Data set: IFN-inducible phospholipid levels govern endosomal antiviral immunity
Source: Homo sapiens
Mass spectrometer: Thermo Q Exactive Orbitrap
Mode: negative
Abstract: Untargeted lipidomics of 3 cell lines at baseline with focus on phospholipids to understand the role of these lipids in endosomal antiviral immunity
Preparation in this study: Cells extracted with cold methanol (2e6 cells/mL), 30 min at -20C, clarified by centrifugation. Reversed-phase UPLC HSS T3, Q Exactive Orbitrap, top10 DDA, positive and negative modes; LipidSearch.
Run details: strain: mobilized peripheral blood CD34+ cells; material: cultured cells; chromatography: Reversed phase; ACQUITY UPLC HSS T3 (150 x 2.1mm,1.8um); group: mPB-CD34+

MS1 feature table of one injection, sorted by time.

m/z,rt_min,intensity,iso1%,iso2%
234.982,5.57,3.7e3,-,-
369.128,5.58,1.8e4,23,-
488.131,5.58,8.3e3,-,-
291.201,5.58,7.5e3,-,-
217.110,5.58,5.2e3,-,-
436.140,5.58,4.8e3,-,-
385.173,5.58,4.7e3,-,-
204.904,5.58,4.2e3,-,-
311.155,5.59,2.4e4,-,-
411.095,5.59,1.6e4,29,-
441.151,5.59,1.1e4,-,-
314.178,5.59,7.7e3,-,-
487.132,5.59,5.9e3,-,-
474.115,5.59,5.6e3,-,-
201.859,5.59,5.2e3,-,-
499.138,5.59,5.0e3,-,-
469.268,5.59,4.6e3,-,-
240.969,5.59,4.0e3,-,-
210.849,5.60,4.8e3,-,-
212.006,5.60,4.1e3,-,-
433.166,5.60,4.0e3,-,-
255.247,5.61,6.2e3,-,-
435.205,5.61,5.4e3,-,-
331.001,5.61,4.6e3,-,-
168.836,5.61,4.5e3,-,-
393.286,5.61,4.4e3,-,-
1480.991,5.61,4.0e3,-,-
569.136,5.62,5.8e3,-,-
438.180,5.62,5.6e3,-,-
176.930,5.62,5.0e3,-,-
161.935,5.63,6.1e3,-,-
209.850,5.63,5.5e3,-,-
253.145,5.63,4.8e3,-,-
233.868,5.63,3.9e3,-,-
509.299,5.64,9.9e3,-,-
195.114,5.64,4.3e3,-,-
745.560,5.64,4.2e3,-,-
276.993,5.65,5.7e3,-,-
271.193,5.65,4.7e3,-,-
205.160,5.65,4.3e3,-,-
211.171,5.66,1.4e4,-,-
448.139,5.66,4.8e3,-,-
182.082,5.67,4.6e3,-,-
202.026,5.67,4.4e3,-,-
170.118,5.67,3.8e3,-,-
150.067,5.68,1.8e4,-,-
713.184,5.68,6.0e3,-,-
1380.996,5.68,5.0e3,-,-
192.114,5.68,4.7e3,-,-
195.103,5.68,3.9e3,-,-
295.265,5.69,5.3e3,-,-
285.245,5.69,4.7e3,-,-
251.115,5.69,4.1e3,-,-
366.995,5.69,4.1e3,-,-
223.171,5.71,4.2e3,-,-
150.889,5.71,4.0e3,-,-
285.208,5.71,6.1e3,-,-
249.150,5.71,4.0e3,-,-
352.980,5.71,3.9e3,-,-
339.328,5.71,3.8e3,-,-
283.257,5.71,3.7e3,-,-
297.048,5.72,1.4e4,-,-
453.953,5.73,4.3e3,-,-
421.933,5.73,3.7e3,-,-
268.237,5.74,5.4e3,-,-
276.942,5.74,3.8e3,-,-
212.104,5.74,3.8e3,-,-
255.247,5.75,5.8e3,-,-
188.083,5.75,4.9e3,-,-
393.297,5.75,4.6e3,-,-
231.125,5.75,4.1e3,-,-
385.966,5.76,3.9e3,-,-
170.082,5.77,3.7e3,-,-
482.206,5.77,3.7e3,-,-
164.071,5.77,3.7e3,-,-
1265.983,5.79,6.7e3,-,-
162.067,5.79,4.8e3,-,-
153.055,5.79,3.8e3,-,-
391.023,5.80,4.4e3,-,-
384.968,5.82,5.1e3,-,-
166.993,5.82,4.5e3,-,-
452.955,5.82,4.0e3,-,-
183.066,5.82,4.0e3,-,-
265.182,5.82,4.0e3,-,-
150.067,5.83,1.8e4,-,-
373.012,5.83,4.3e3,-,-
192.959,5.84,4.8e3,-,-
202.026,5.84,4.4e3,-,-
232.966,5.85,7.1e3,-,-
220.914,5.89,4.5e3,-,-
216.124,5.89,4.5e3,-,-
150.067,5.90,1.7e4,-,-
529.307,5.91,2.7e4,21,-
288.949,5.91,5.3e3,-,-
403.129,5.91,4.7e3,-,-
459.329,5.91,3.8e3,-,-
171.027,5.93,4.5e3,-,-
1165.990,5.93,4.0e3,-,-
573.334,5.93,2.0e4,26,-
282.959,5.93,5.3e3,-,-
226.190,5.93,4.0e3,-,-
335.191,5.95,2.8e4,16,-
617.360,5.95,1.0e4,-,-
661.387,5.95,6.9e3,-,-
332.272,5.95,4.0e3,-,-
183.066,5.95,3.8e3,-,-
153.092,5.95,3.7e3,-,-
323.191,5.96,2.5e4,-,-
296.232,5.96,4.6e3,-,-
217.110,5.96,3.9e3,-,-
352.979,5.97,4.7e3,-,-
553.179,5.97,4.3e3,-,-
295.229,5.98,1.7e4,-,-
250.146,5.98,4.0e3,-,-
378.158,5.99,1.6e4,-,-
249.078,5.99,4.3e3,-,-
361.168,5.99,3.8e3,-,-
150.067,6.00,1.5e4,-,-
375.184,6.00,5.3e3,-,-
242.185,6.00,5.2e3,-,-
342.130,6.00,4.8e3,-,-
283.229,6.01,1.5e4,-,-
299.224,6.01,7.0e3,-,-
543.320,6.01,5.5e3,-,-
178.966,6.01,4.5e3,-,-
421.933,6.01,4.2e3,-,-
836.547,6.01,4.2e3,-,-
411.095,6.01,4.0e3,-,-
170.082,6.01,3.7e3,-,-
247.171,6.03,6.3e3,-,-
557.335,6.03,4.2e3,-,-
280.237,6.03,3.8e3,-,-
507.150,6.04,4.4e3,-,-
157.051,6.04,4.3e3,-,-
325.153,6.05,6.9e3,-,-
491.361,6.05,4.5e3,-,-
202.099,6.05,3.9e3,-,-
209.155,6.06,5.3e3,-,-
255.247,6.07,6.4e3,-,-
324.158,6.07,5.8e3,-,-
192.856,6.07,5.6e3,-,-
161.935,6.07,4.0e3,-,-
296.261,6.07,3.9e3,-,-
217.109,6.07,3.8e3,-,-
415.319,6.08,2.9e4,28,-
209.850,6.08,5.5e3,-,-
325.124,6.08,5.3e3,-,-
437.109,6.08,4.7e3,-,-
297.208,6.08,4.6e3,-,-
150.889,6.08,4.5e3,-,-
244.898,6.08,4.5e3,-,-
425.111,6.10,1.7e4,-,-
492.167,6.10,7.9e3,-,-
584.150,6.10,6.2e3,-,-
659.344,6.10,4.9e3,-,-
201.859,6.10,4.8e3,-,-
205.160,6.10,4.7e3,-,-
183.012,6.11,2.6e4,-,-
190.859,6.11,9.7e3,-,-
325.796,6.11,7.2e3,-,-
489.229,6.11,6.9e3,-,-
409.147,6.11,5.6e3,-,-
502.147,6.11,5.4e3,-,-
397.227,6.11,5.2e3,-,-
583.152,6.11,5.1e3,-,-
551.163,6.11,4.9e3,-,-
217.879,6.11,4.6e3,-,-
206.851,6.11,4.5e3,-,-
447.181,6.11,4.4e3,-,-
310.240,6.11,4.2e3,-,-
490.196,6.11,4.1e3,-,-
160.935,6.12,3.2e4,-,-
195.906,6.12,1.7e4,-,-
673.360,6.12,1.4e4,57,-
381.114,6.12,9.3e3,-,-
651.378,6.12,7.8e3,-,-
445.145,6.12,7.2e3,-,-
347.245,6.12,6.5e3,-,-
501.148,6.12,6.4e3,-,-
468.122,6.12,5.0e3,-,-
513.153,6.12,4.6e3,-,-
200.137,6.12,3.8e3,-,-
536.168,6.12,3.7e3,-,-
383.145,6.13,2.3e4,-,-
475.176,6.13,1.1e4,-,-
483.175,6.13,1.0e4,-,-
238.871,6.13,8.9e3,-,-
385.141,6.13,8.2e3,-,-
423.163,6.13,7.7e3,-,-
488.131,6.13,7.1e3,-,-
426.113,6.13,6.5e3,-,-
469.159,6.13,6.3e3,-,-
465.147,6.13,5.2e3,-,-
236.141,6.13,5.0e3,-,-
239.872,6.13,4.8e3,-,-
570.134,6.13,4.7e3,-,-
211.063,6.13,4.6e3,-,-
557.180,6.13,4.5e3,-,-
594.344,6.15,1.7e4,37,-
407.225,6.15,1.4e4,26,-
465.104,6.15,1.1e4,38,-
426.138,6.15,7.2e3,-,-
495.141,6.15,7.2e3,-,-
409.168,6.15,7.1e3,-,-
709.431,6.15,5.2e3,-,-
194.989,6.15,5.0e3,-,-
241.120,6.15,4.6e3,-,-
192.114,6.15,4.5e3,-,-
203.094,6.15,4.3e3,-,-
265.182,6.15,4.2e3,-,-
503.148,6.15,3.7e3,-,-
325.169,6.15,2.4e4,-,-
341.271,6.15,6.0e3,-,-
172.830,6.15,5.9e3,-,-
193.098,6.15,4.7e3,-,-
450.156,6.15,4.7e3,-,-
416.024,6.15,4.6e3,-,-
222.125,6.15,4.3e3,-,-
249.150,6.15,3.8e3,-,-
489.192,6.16,1.3e4,-,-
311.151,6.16,5.2e3,-,-
325.250,6.16,4.4e3,-,-
387.028,6.16,4.4e3,-,-
236.105,6.16,4.2e3,-,-
271.193,6.16,4.0e3,-,-
239.129,6.18,5.7e3,-,-
437.199,6.18,4.9e3,-,-
295.138,6.18,4.9e3,-,-
150.067,6.19,1.8e4,-,-
1465.971,6.19,5.1e3,-,-
1281.002,6.19,3.9e3,-,-
565.179,6.19,3.7e3,-,-
335.191,6.20,5.1e3,-,-
195.103,6.20,4.1e3,-,-
367.217,6.21,2.1e4,-,-
255.247,6.21,6.7e3,-,-
210.849,6.21,4.8e3,-,-
165.019,6.21,4.5e3,-,-
238.949,6.21,3.9e3,-,-
439.938,6.21,3.8e3,-,-
309.281,6.23,4.2e3,-,-
212.104,6.24,4.8e3,-,-
234.982,6.24,3.7e3,-,-
269.152,6.25,4.9e3,-,-
184.098,6.25,4.7e3,-,-
216.124,6.25,4.5e3,-,-
225.114,6.25,3.7e3,-,-
385.966,6.25,3.7e3,-,-
512.301,6.26,7.7e3,-,-
1165.991,6.26,4.8e3,-,-
150.889,6.26,3.8e3,-,-
349.207,6.27,4.9e3,-,-
266.152,6.27,4.9e3,-,-
475.201,6.27,4.3e3,-,-
264.198,6.27,3.7e3,-,-
498.265,6.28,2.6e4,32,-
257.926,6.28,4.8e3,-,-
384.968,6.28,3.8e3,-,-
249.078,6.28,3.7e3,-,-
255.248,6.28,6.1e3,-,-
217.076,6.29,5.0e3,-,-
421.228,6.29,4.1e3,-,-
339.190,6.29,3.8e3,-,-
315.182,6.29,3.7e3,-,-
256.201,6.30,4.4e3,-,-
215.093,6.30,4.0e3,-,-
301.239,6.30,3.8e3,-,-
787.536,6.30,3.8e3,-,-
150.067,6.31,2.0e4,-,-
557.335,6.32,8.9e3,51,-
162.067,6.32,4.6e3,-,-
403.129,6.33,4.7e3,-,-
272.862,6.33,4.6e3,-,-
153.055,6.33,3.9e3,-,-
411.244,6.34,1.5e4,-,-
553.180,6.34,4.2e3,-,-
223.171,6.34,3.9e3,-,-
403.196,6.36,1.9e4,35,-
236.871,6.36,4.6e3,-,-
186.122,6.36,4.3e3,-,-
211.929,6.36,4.2e3,-,-
169.062,6.36,3.8e3,-,-
195.114,6.37,3.9e3,-,-
394.298,6.38,3.4e4,24,-
522.286,6.38,6.7e3,-,-
166.993,6.38,4.2e3,-,-
184.098,6.38,3.9e3,-,-
485.284,6.39,8.8e3,-,-
179.082,6.39,4.9e3,-,-
203.094,6.39,4.2e3,-,-
526.280,6.40,4.3e3,-,-
384.145,6.40,4.1e3,-,-
448.139,6.41,4.4e3,-,-
391.022,6.41,4.3e3,-,-
197.082,6.41,4.2e3,-,-
250.146,6.42,2.7e4,-,-
153.092,6.42,3.9e3,-,-
312.256,6.42,3.9e3,-,-
455.270,6.43,1.0e4,-,-
255.248,6.44,7.0e3,-,-
152.071,6.44,4.3e3,-,-
352.979,6.44,4.2e3,-,-
283.249,6.44,4.1e3,-,-
419.321,6.44,3.8e3,-,-
407.225,6.46,4.9e3,-,-
205.160,6.46,4.6e3,-,-
309.281,6.46,3.7e3,-,-
499.296,6.47,4.5e3,-,-
150.067,6.47,1.8e4,-,-
331.001,6.47,3.9e3,-,-
170.082,6.47,3.9e3,-,-
155.046,6.47,3.7e3,-,-
557.290,6.48,5.9e3,-,-
169.050,6.48,4.4e3,-,-
217.110,6.48,3.9e3,-,-
303.201,6.49,8.1e3,-,-
818.594,6.49,5.4e3,-,-
316.980,6.49,4.0e3,-,-
543.322,6.51,5.6e3,-,-
268.237,6.51,5.1e3,-,-
453.953,6.51,4.6e3,-,-
210.932,6.51,5.1e3,-,-
297.208,6.52,3.7e3,-,-
471.268,6.54,1.6e4,-,-
223.020,6.54,6.8e3,-,-
289.947,6.54,5.2e3,-,-
422.184,6.54,5.0e3,-,-
467.969,6.54,3.8e3,-,-
299.007,6.55,5.4e3,-,-
415.272,6.55,5.0e3,-,-
370.952,6.55,4.7e3,-,-
288.949,6.55,3.7e3,-,-
452.956,6.56,4.3e3,-,-
538.317,6.57,8.0e3,-,-
1265.982,6.57,5.7e3,-,-
165.103,6.57,4.3e3,-,-
384.968,6.57,3.8e3,-,-
150.067,6.58,1.9e4,-,-
597.307,6.58,1.4e4,-,-
313.080,6.58,5.9e3,-,-
228.169,6.58,3.9e3,-,-
169.062,6.58,3.9e3,-,-
506.380,6.58,3.8e3,-,-
552.333,6.59,9.6e3,-,-
265.182,6.59,4.3e3,-,-
172.098,6.59,4.3e3,-,-
182.082,6.59,4.0e3,-,-
280.237,6.59,3.7e3,-,-
403.129,6.61,4.7e3,-,-
311.188,6.61,4.5e3,-,-
241.120,6.62,5.2e3,-,-
211.063,6.62,5.1e3,-,-
1380.995,6.62,4.5e3,-,-
301.240,6.62,4.5e3,-,-
421.933,6.62,4.4e3,-,-
227.208,6.62,3.9e3,-,-
200.859,6.63,2.7e4,-,-
522.286,6.63,1.5e4,-,-
227.129,6.63,7.9e3,-,-
385.173,6.63,7.8e3,-,-
264.198,6.63,5.9e3,-,-
223.029,6.63,5.5e3,-,-
181.087,6.63,4.6e3,-,-
236.141,6.63,4.5e3,-,-
473.172,6.63,4.4e3,-,-
216.124,6.63,4.2e3,-,-
269.862,6.63,4.0e3,-,-
170.118,6.63,3.8e3,-,-
255.089,6.63,3.7e3,-,-
503.132,6.64,9.8e3,-,-
423.163,6.64,7.3e3,-,-
209.118,6.64,6.9e3,-,-
196.994,6.64,4.5e3,-,-
240.206,6.64,3.9e3,-,-
397.160,6.66,2.4e4,21,-
701.392,6.66,1.3e4,57,-
479.120,6.66,1.1e4,-,-
190.859,6.66,9.0e3,-,-
423.184,6.66,8.7e3,-,-
217.879,6.66,7.3e3,-,-
465.129,6.66,6.6e3,-,-
515.164,6.66,6.5e3,-,-
437.109,6.66,6.3e3,-,-
503.244,6.66,5.4e3,-,-
311.261,6.66,5.3e3,-,-
479.163,6.66,5.3e3,-,-
439.127,6.67,1.8e4,-,-
503.208,6.67,1.4e4,38,-
421.241,6.67,1.4e4,-,-
489.192,6.67,1.3e4,-,-
679.410,6.67,8.1e3,53,-
182.950,6.67,7.7e3,-,-
602.349,6.67,7.1e3,-,-
440.153,6.67,6.7e3,-,-
339.851,6.67,6.6e3,92,-
258.902,6.67,6.6e3,-,-
210.849,6.67,5.8e3,-,-
1165.991,6.67,5.7e3,-,-
464.171,6.67,5.7e3,-,-
571.195,6.67,5.6e3,-,-
